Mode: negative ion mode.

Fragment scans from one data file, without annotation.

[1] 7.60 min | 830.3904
mz;height
830.3909;1.000
827.3931;0.912

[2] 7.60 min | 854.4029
mz;height
854.4029;1.000

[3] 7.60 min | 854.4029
mz;height
854.3924;0.215
786.3265;0.063
785.3228;0.701
753.2966;0.174
727.3138;0.080
726.3101;1.000
712.2956;0.040
658.2480;0.119
608.2348;0.057
548.2125;0.093
398.0724;0.070
351.1306;0.504
350.1231;0.103
336.1201;0.121
333.1208;0.139
323.1125;0.301
282.0614;0.150
238.0719;0.051
202.0788;0.086
175.0495;0.040
173.0333;0.159
172.0257;0.106

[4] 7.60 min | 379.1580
mz;height
379.1581;1.000
375.1258;0.009
335.1691;0.008
203.0824;0.008
202.0788;0.059
116.9286;0.193
115.9208;0.083
99.9258;0.167

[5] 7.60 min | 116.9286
mz;height
116.9288;1.000
99.0088;0.035
73.0295;0.280

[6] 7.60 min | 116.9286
mz;height
116.9287;1.000
99.0088;0.056
73.0295;0.456

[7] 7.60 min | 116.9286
mz;height
116.9286;1.000
99.0087;0.072
73.0295;0.631

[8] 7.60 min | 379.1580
mz;height
379.1580;1.000
116.9286;0.857
115.9208;0.331
99.9258;0.616

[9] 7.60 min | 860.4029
mz;height
860.4030;0.698
857.4101;0.047
856.4090;0.194
855.4060;0.587
854.4027;1.000

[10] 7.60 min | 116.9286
mz;height
116.9288;1.000
99.9257;0.027
73.0295;0.044

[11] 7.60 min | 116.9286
mz;height
116.9288;1.000
73.0295;0.152

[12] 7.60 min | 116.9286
mz;height
116.9288;1.000
73.0295;0.195

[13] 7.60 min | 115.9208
mz;height
115.9208;1.000
113.9263;0.049

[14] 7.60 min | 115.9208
mz;height
115.9209;1.000
99.9258;0.037
72.0172;0.032

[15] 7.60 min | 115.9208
mz;height
115.9209;1.000

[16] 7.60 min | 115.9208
mz;height
115.9209;1.000
99.9260;0.030
72.0173;0.022

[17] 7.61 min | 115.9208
mz;height
115.9208;1.000
99.9256;0.038

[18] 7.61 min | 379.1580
mz;height
379.1586;1.000
375.1264;0.012
202.0788;0.017
116.9287;0.208
115.9208;0.060
100.9338;0.031
99.9259;0.161

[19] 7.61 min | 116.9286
mz;height
116.9287;1.000
99.9257;0.025
73.0295;0.025

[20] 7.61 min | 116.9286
mz;height
116.9288;1.000
99.9258;0.028
73.0295;0.068

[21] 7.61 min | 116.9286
mz;height
116.9288;1.000
99.9258;0.027
89.0244;0.025
73.0295;0.081

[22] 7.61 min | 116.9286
mz;height
116.9288;1.000
99.9258;0.033
73.0295;0.122

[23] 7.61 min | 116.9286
mz;height
116.9287;1.000
73.0295;0.139

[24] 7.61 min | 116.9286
mz;height
116.9286;1.000
114.9341;0.040

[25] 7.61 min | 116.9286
mz;height
116.9287;1.000
99.9258;0.209
73.0295;0.210

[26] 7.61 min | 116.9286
mz;height
116.9288;1.000
99.9259;0.209
73.0296;0.266

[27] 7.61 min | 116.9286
mz;height
116.9288;1.000
99.9259;0.197
73.0296;0.355

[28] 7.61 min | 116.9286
mz;height
116.9287;1.000
99.9258;0.216
73.0295;0.446

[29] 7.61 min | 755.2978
mz;height
755.2974;0.081
687.2306;0.091
686.2277;1.000
668.2158;0.053
336.1247;0.039
334.1092;0.052
216.0302;0.033
202.0788;0.037
176.0353;0.031

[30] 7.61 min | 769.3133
mz;height
769.3134;1.000
